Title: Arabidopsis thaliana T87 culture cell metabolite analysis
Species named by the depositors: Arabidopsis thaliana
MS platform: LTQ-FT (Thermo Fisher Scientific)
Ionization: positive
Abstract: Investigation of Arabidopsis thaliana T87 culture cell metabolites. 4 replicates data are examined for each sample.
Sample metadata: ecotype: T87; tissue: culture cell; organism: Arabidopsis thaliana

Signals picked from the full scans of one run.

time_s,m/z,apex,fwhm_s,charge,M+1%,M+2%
889,486.267,1.3e4,7,-,-,-
891,224.185,9.0e3,14,-,-,-
892,391.284,9.8e3,33,-,-,-
895,448.128,1.3e4,9,-,-,-
895,224.185,1.0e4,8,-,-,-
897,207.159,8.6e3,22,-,-,-
898,223.473,4.5e3,6,-,-,-
901,295.267,1.5e4,15,-,-,-
901,250.209,5.7e3,8,-,-,-
901,294.269,3.7e3,9,-,-,-
902,249.209,3.7e3,7,-,-,-
904,252.217,2.1e4,21,-,-,-
908,436.343,6.0e3,8,-,-,-
909,224.185,8.1e3,13,-,-,-
910,448.128,1.2e4,8,-,-,-
913,249.206,4.3e4,50,-,-,-
913,294.272,4.7e3,10,-,-,-
914,226.071,1.5e4,6,-,-,-
915,267.097,1.3e4,7,-,-,-
915,251.102,1.3e4,6,-,-,-
916,226.071,1.7e4,11,-,-,-
916,224.186,6.8e3,13,-,-,-
917,322.295,5.5e3,5,-,-,-
918,251.102,1.7e4,7,-,-,-
922,210.077,1.5e4,8,-,-,-
923,249.207,2.2e4,7,-,-,-
924,295.267,1.1e4,13,-,-,-
925,210.076,4.2e4,7,-,-,-
925,251.102,2.1e4,6,-,-,-
925,419.145,1.3e4,5,-,-,-
925,360.129,8.8e3,5,-,-,-
925,250.209,8.7e3,15,-,-,-
926,267.097,8.7e3,15,-,-,-
927,226.071,1.7e4,9,-,-,-
928,294.266,6.1e3,6,-,-,-
928,252.217,1.8e4,17,-,-,-
928,433.128,9.3e3,10,-,-,-
931,295.267,1.3e4,12,-,-,-
933,417.126,1.5e4,8,-,-,-
937,223.475,1.4e4,10,-,-,-
938,460.182,3.0e4,6,-,-,-
938,207.141,6.6e3,11,-,-,-
939,372.238,3.7e4,11,-,-,-
939,508.203,1.7e4,15,-,-,-
939,207.142,1.1e4,10,-,-,-
939,372.233,8.7e3,10,-,-,-
940,207.113,4.6e4,9,-,-,-
940,515.218,2.8e4,8,2,78,-
940,534.192,2.5e4,8,-,-,-
940,714.236,2.5e4,8,-,-,-
940,556.364,1.9e4,15,-,-,-
940,685.282,1.5e4,7,-,-,-
941,207.111,2.3e4,10,-,-,-
942,414.278,1.9e4,10,-,-,-
942,331.162,9.5e3,12,-,-,-
943,448.128,1.8e4,9,-,-,-
943,271.187,1.0e4,6,-,-,-
944,1105.354,6.1e3,7,-,-,-
945,1105.408,3.1e4,11,1,59,-
946,976.364,1.3e4,6,-,-,-
948,252.216,1.4e4,7,-,-,-
949,553.208,2.0e4,6,2,52,-
950,1234.451,9.4e3,4,-,-,-
950,267.236,6.4e3,28,-,-,-
952,617.730,1.5e4,6,-,-,-
953,224.186,5.1e3,10,-,-,-
954,220.118,1.1e4,3,-,-,-
955,252.217,2.1e4,24,-,-,-
956,448.128,1.2e4,8,-,-,-
958,266.232,3.9e4,19,-,-,-
958,220.118,2.0e4,5,-,-,-
958,433.128,2.0e4,10,-,-,-
960,295.267,1.2e4,17,-,-,-
960,224.185,1.1e4,13,-,-,-
960,223.478,6.2e3,8,-,-,-
961,271.188,1.9e4,5,-,-,-
964,461.211,1.4e4,7,-,-,-
965,220.118,3.6e4,8,-,-,-
965,242.099,5.7e3,5,-,-,-
966,249.206,4.1e4,25,-,-,-
966,224.185,8.7e3,6,-,-,-
967,384.115,1.5e4,13,-,-,-
967,295.267,1.3e4,7,-,-,-
969,388.864,2.9e4,6,3,45,-
970,295.267,1.1e4,4,-,-,-
970,391.284,9.7e3,8,-,-,-
970,250.209,8.0e3,12,-,-,-
971,223.476,6.5e3,9,-,-,-
973,207.159,8.9e3,14,-,-,-
978,250.209,6.4e3,9,-,-,-
981,271.188,2.3e4,44,-,-,-
981,207.159,7.7e3,16,-,-,-
983,224.185,9.2e3,4,-,-,-
985,266.232,3.9e4,34,-,-,-
985,223.478,4.7e3,8,-,-,-
988,391.284,9.0e3,31,-,-,-
989,1013.946,9.9e3,6,2,88,-
989,267.236,6.9e3,17,-,-,-
990,294.267,8.4e3,20,-,-,-
991,436.342,4.9e3,15,-,-,-
992,730.168,2.1e4,11,-,-,-
992,788.173,8.9e3,10,-,-,-
995,295.267,1.2e4,29,-,-,-
996,207.159,8.2e3,8,-,-,-
997,249.206,4.1e4,30,-,-,-
998,252.217,2.1e4,10,-,-,-
1001,943.988,1.4e4,7,2,69,-
1001,629.661,4.4e4,6,3,90,-
1002,643.318,9.5e3,8,-,-,-
1003,295.267,1.2e4,18,-,-,-
1003,223.480,7.7e3,7,-,-,-
1004,224.185,1.0e4,26,-,-,-
1006,953.432,9.0e3,10,-,-,-
1010,1117.373,9.1e3,10,-,-,-
1012,224.186,1.4e4,6,-,-,-
1012,250.209,9.1e3,41,-,-,-
1014,437.156,1.4e4,6,-,-,-
1014,295.267,1.2e4,17,-,-,-
1016,284.206,1.1e4,6,-,-,-
1016,207.159,7.9e3,21,-,-,-
1016,266.232,3.5e4,23,1,19,-
1016,403.197,1.2e4,7,-,-,-
1017,284.207,1.4e4,16,-,-,-
1022,207.160,7.0e3,15,-,-,-
1022,253.220,4.3e3,8,-,-,-
1023,266.232,3.8e4,8,-,-,-
1023,391.285,7.0e3,17,-,-,-
1028,271.188,2.5e4,31,-,-,-
1028,295.267,1.4e4,19,-,-,-
1032,267.236,8.3e3,19,-,-,-
1032,207.160,3.4e3,5,-,-,-
1035,224.185,6.7e3,5,-,-,-
1037,266.232,3.9e4,14,-,-,-
1037,334.113,1.0e4,10,-,-,-
1039,224.185,1.2e4,8,-,-,-
1039,372.140,8.9e3,7,-,-,-
1040,267.235,6.0e3,16,-,-,-
1041,249.206,4.4e4,61,1,17,-
1043,252.217,2.4e4,52,-,-,-
1045,446.133,1.3e4,17,-,-,-
1045,207.160,4.4e3,7,-,-,-
1047,207.159,8.0e3,35,-,-,-
1048,295.264,3.2e3,5,-,-,-
1049,474.293,3.1e4,8,-,-,-
1050,414.161,2.3e4,17,-,-,-
1050,419.117,8.7e3,11,-,-,-
1052,224.185,8.2e3,7,-,-,-
1053,1277.231,8.7e3,7,-,-,-
1053,393.079,7.4e3,8,-,-,-
1056,393.585,1.2e4,10,-,-,-
1056,476.122,5.6e3,8,-,-,-
1057,393.083,1.5e4,7,2,45,-
1058,252.217,2.3e4,26,-,-,-
1058,906.461,1.3e4,8,3,143,-
1058,391.285,8.4e3,43,-,-,-
1059,808.148,1.8e4,10,-,-,-
1059,295.267,1.2e4,19,-,-,-
1060,393.086,4.9e3,7,-,-,-
1061,267.235,5.7e3,19,-,-,-
1062,295.267,1.6e4,13,-,-,-
1065,224.185,8.2e3,12,-,-,-
1069,953.417,6.8e3,6,-,-,-
1072,266.232,4.0e4,78,-,-,-
1073,249.206,4.0e4,20,-,-,-
1073,271.188,1.6e4,5,-,-,-
1074,498.180,9.1e3,8,-,-,-
1077,224.185,1.1e4,6,-,-,-
1077,267.236,5.6e3,13,-,-,-
1081,408.114,9.2e3,15,-,-,-
1082,413.142,3.3e4,9,-,-,-
1082,224.185,8.0e3,8,-,-,-
1083,372.112,1.2e4,10,-,-,-
1085,413.135,6.3e3,8,-,-,-
1086,250.209,8.1e3,7,-,-,-
1087,706.311,1.1e4,9,-,-,-
1088,294.261,1.7e4,32,-,-,-
1089,703.834,1.5e4,8,-,-,-
1089,647.289,1.4e4,11,-,-,-
1089,267.236,5.7e3,15,-,-,-
1091,271.189,1.4e4,7,-,-,-
1093,300.201,1.5e4,10,-,-,-
1095,328.233,1.6e4,12,-,-,-
1095,250.209,6.8e3,5,-,-,-
1096,328.228,3.9e3,9,-,-,-
1099,271.188,2.6e4,72,-,-,-
1100,732.272,2.1e4,11,-,-,-
1100,737.227,1.1e4,8,-,-,-
1103,207.159,9.0e3,21,-,-,-
1104,295.267,1.4e4,22,-,-,-
1105,224.185,1.1e4,19,-,-,-
1108,223.483,7.1e3,30,-,-,-
1108,294.267,6.9e3,22,-,-,-
1109,266.237,3.0e3,7,-,-,-
1110,1207.895,2.3e4,7,3,151,-
1110,906.420,1.2e4,7,-,-,-
1111,715.303,1.7e4,7,3,101,-
1111,267.236,7.1e3,22,-,-,-
1112,593.803,1.0e4,10,-,-,-
1114,593.636,1.3e4,9,-,-,-
1114,207.159,8.3e3,7,-,-,-
1117,250.209,6.7e3,17,-,-,-
1119,249.206,4.6e4,72,-,-,-
1119,295.268,1.4e4,7,-,-,-
1120,252.217,2.3e4,36,-,-,-
1121,295.267,1.3e4,18,-,-,-
1122,356.098,2.5e4,9,-,-,-
1123,372.111,1.2e4,13,-,-,-
1124,271.188,2.3e4,29,-,-,-
1126,1141.749,1.9e4,5,-,-,-
1127,266.232,3.8e4,42,-,-,-
1127,1141.496,2.2e4,5,-,-,-
1129,227.055,2.1e4,8,-,-,-
1129,244.081,1.9e4,6,-,-,-
1129,249.037,1.1e4,11,-,-,-
1130,356.098,2.6e4,9,-,-,-
1131,356.092,7.2e3,15,-,-,-
1132,205.097,2.0e4,5,-,-,-
1133,295.268,1.4e4,7,-,-,-
1133,391.284,1.1e4,30,-,-,-
1134,205.097,3.2e4,7,-,-,-
1135,431.145,2.7e4,9,-,-,-
1136,227.055,1.4e4,16,-,-,-
1138,533.214,1.4e4,7,-,-,-
1138,250.209,7.5e3,6,-,-,-
1139,547.229,2.7e4,7,-,-,-
1139,271.188,2.6e4,7,-,-,-
1139,968.219,1.1e4,9,-,-,-
1140,252.217,1.9e4,10,-,-,-
1141,774.980,3.0e4,12,-,-,-
1141,707.253,2.3e4,6,-,-,-
1141,774.578,2.2e4,6,-,-,-
1141,591.169,1.6e4,7,-,-,-
1142,774.780,2.4e4,9,-,-,-
1142,365.121,2.4e4,10,-,-,-
1142,702.298,1.2e4,5,-,-,-
1143,360.165,3.8e4,8,-,-,-
1143,244.079,5.2e3,8,-,-,-
1144,346.150,4.1e4,8,-,-,-
1144,688.283,1.7e4,6,-,-,-
1144,295.267,1.2e4,17,-,-,-
1144,351.105,1.2e4,8,-,-,-
1145,346.145,8.0e3,8,-,-,-
1146,660.250,1.7e4,6,-,-,-
1146,223.485,1.1e4,22,-,-,-
1146,665.206,1.0e4,6,-,-,-
1147,556.240,1.5e4,6,-,-,-
1148,271.188,2.4e4,13,-,-,-
1148,521.203,1.1e4,9,-,-,-
1153,457.113,2.7e4,8,-,-,-
1153,324.077,7.8e3,7,-,-,-
1154,618.204,4.5e4,8,1,33,-
1154,318.115,1.9e4,9,-,-,-
1154,555.362,1.7e4,5,-,-,-
1154,639.124,1.1e4,8,-,-,-
1154,323.070,6.7e3,10,-,-,-
1155,643.736,1.7e4,10,-,-,-
1155,295.267,1.2e4,17,-,-,-
1156,323.074,4.1e4,13,-,-,-
1156,372.259,1.3e4,7,-,-,-
1156,391.284,7.9e3,15,-,-,-
1156,344.228,2.3e4,5,-,-,-
1157,643.861,2.3e4,11,-,-,-
1160,857.978,1.3e4,7,-,-,-
1161,223.486,8.2e3,13,-,-,-
1162,735.699,2.3e4,12,-,-,-
1162,224.185,1.2e4,5,-,-,-
1164,735.556,2.2e4,16,-,-,-
1164,953.430,1.1e4,13,-,-,-
1164,300.089,1.1e4,5,-,-,-
1165,252.217,2.0e4,47,-,-,-
1165,735.843,1.4e4,12,-,-,-
1165,386.091,1.2e4,9,-,-,-
1167,770.478,1.9e4,4,-,-,-
1168,385.742,1.1e4,6,-,-,-
1170,391.285,1.0e4,15,-,-,-
1173,1223.160,2.3e4,7,-,-,-
1173,351.149,1.8e4,7,-,-,-
1174,266.232,4.1e4,38,-,-,-
1174,1223.445,1.4e4,5,-,-,-
1174,351.152,1.2e4,5,-,-,-
1175,271.188,2.8e4,32,-,-,-
1175,402.191,8.9e3,4,-,-,-
1175,685.252,7.2e3,5,-,-,-
1175,351.143,6.4e3,8,-,-,-
1176,366.177,1.8e4,7,-,-,-
1176,1070.386,1.6e4,4,-,-,-
1177,1223.298,1.5e4,8,-,-,-
1180,409.074,1.3e4,9,-,-,-
1180,250.209,8.4e3,8,-,-,-
1182,224.186,7.9e3,7,-,-,-
1182,304.103,7.5e3,14,-,-,-
1183,404.112,7.7e3,12,-,-,-
1183,223.486,7.2e3,10,-,-,-
1184,404.119,3.2e4,13,-,-,-
1184,556.240,2.8e4,23,-,-,-
1184,360.166,2.5e4,7,-,-,-
1184,387.093,2.2e4,14,-,-,-
1185,521.202,3.6e4,17,1,23,-
1185,440.149,1.5e4,10,-,-,-
1185,561.195,1.3e4,11,-,-,-
1186,637.262,2.5e4,6,-,-,-
1186,365.120,1.6e4,8,-,-,-
1186,223.486,8.5e3,18,-,-,-
1188,833.335,2.1e4,8,-,-,-
1188,224.185,1.1e4,16,-,-,-
1190,295.126,3.0e4,9,-,-,-
1191,294.267,7.2e3,23,-,-,-
1192,252.217,2.3e4,13,-,-,-
1193,757.220,1.7e4,4,-,-,-
1194,266.232,3.5e4,25,-,-,-
1196,295.267,1.2e4,44,-,-,-
1198,640.261,1.9e4,8,-,-,-
1199,816.317,2.5e4,8,-,-,-
1199,903.277,1.2e4,8,-,-,-
1201,652.812,3.2e4,5,2,62,-
1201,271.188,2.5e4,32,-,-,-
1201,207.159,7.5e3,11,-,-,-
1202,391.285,8.7e3,13,-,-,-
1203,411.150,9.0e3,8,-,-,-
1207,757.220,2.2e4,7,1,40,-
1207,714.260,1.0e4,10,-,-,-
1207,223.484,7.3e3,9,-,-,-
1208,433.132,1.7e4,15,-,-,-
1209,388.255,1.5e4,7,-,-,-
1210,252.217,2.0e4,17,-,-,-
1210,411.150,1.8e4,10,-,-,-
1210,224.185,1.2e4,13,-,-,-
1210,416.286,8.1e3,6,-,-,-
1212,428.169,9.4e3,13,-,-,-
1212,470.298,9.3e3,7,-,-,-
1212,267.236,9.2e3,18,-,-,-
1213,434.130,4.6e4,14,1,29,-
1213,417.103,1.6e4,4,-,-,-
1214,1249.576,3.4e4,5,-,-,-
1215,1249.863,2.2e4,8,-,-,-
1215,1068.514,1.9e4,8,-,-,-
1215,295.267,1.6e4,17,-,-,-
1215,1071.634,1.5e4,4,-,-,-
1215,434.122,8.3e3,9,-,-,-
1216,1422.190,3.9e4,6,-,-,-
1216,1277.464,2.9e4,5,-,-,-
1216,1224.297,2.2e4,8,-,-,-
1216,439.085,1.9e4,14,-,-,-
1216,1277.319,1.9e4,6,-,-,-
1217,947.790,4.1e4,10,3,197,-
1217,853.110,4.1e4,6,2,165,-
1217,1249.720,3.4e4,5,-,-,-
1217,1278.024,3.2e4,6,-,-,-
1217,1249.290,2.8e4,7,-,-,-
1217,1220.872,2.4e4,9,-,-,-
1217,1249.145,1.5e4,4,-,-,-
1217,533.382,1.4e4,7,-,-,-
1217,609.231,1.1e4,9,-,-,-
1217,609.279,1.0e4,7,-,-,-
1218,1278.173,4.2e4,7,-,-,-
1218,609.365,4.2e4,9,-,-,-
1218,1277.885,3.8e4,8,-,-,-
1218,609.436,3.6e4,7,-,-,-
1218,1065.886,3.5e4,6,-,-,-
1218,609.222,2.8e4,7,-,-,-
1218,533.257,2.7e4,6,-,-,-
1218,1223.864,2.7e4,6,-,-,-
1218,533.194,2.6e4,7,-,-,-
1218,1224.146,2.4e4,6,-,-,-
1218,1221.441,2.4e4,8,-,-,-
1218,609.508,2.2e4,7,-,-,-
1218,609.374,1.4e4,7,-,-,-
1218,1421.584,9.7e3,5,-,-,-
1218,609.355,9.2e3,7,-,-,-
1218,533.311,7.7e3,6,-,-,-
1219,853.512,3.8e4,9,-,-,-
1219,609.293,3.1e4,7,-,-,-
1219,533.131,3.0e4,7,-,-,-
1219,1221.160,2.8e4,10,-,-,-
1219,1224.433,2.8e4,6,-,-,-
1219,1221.014,2.7e4,11,-,-,-
1219,1221.299,2.7e4,6,-,-,-
1219,1220.729,2.6e4,13,-,-,-
1219,533.319,2.5e4,6,-,-,-
1219,417.103,2.4e4,7,-,-,-
1219,1277.741,2.3e4,6,-,-,-
1219,1218.016,2.2e4,7,2,137,-
1219,775.920,2.1e4,6,-,-,-
1219,609.150,1.9e4,7,2,66,-
1219,533.069,1.8e4,6,-,-,-
1219,950.344,1.6e4,6,-,-,-
1219,1071.130,1.5e4,9,-,-,-
1219,948.088,1.5e4,7,-,-,-
1219,609.579,1.3e4,6,-,-,-
1219,609.446,1.3e4,8,-,-,-
1219,609.303,1.2e4,6,-,-,-
1219,609.518,1.2e4,5,-,-,-
1219,609.427,1.2e4,6,-,-,-
1219,533.201,8.2e3,6,-,-,-
1220,1068.640,3.3e4,8,-,-,-
1220,1068.389,3.2e4,8,-,-,-
1220,948.567,2.6e4,6,-,-,-
1220,1218.950,1.7e4,9,-,-,-
1220,1219.201,1.5e4,5,-,-,-
1220,609.208,7.6e3,7,-,-,-
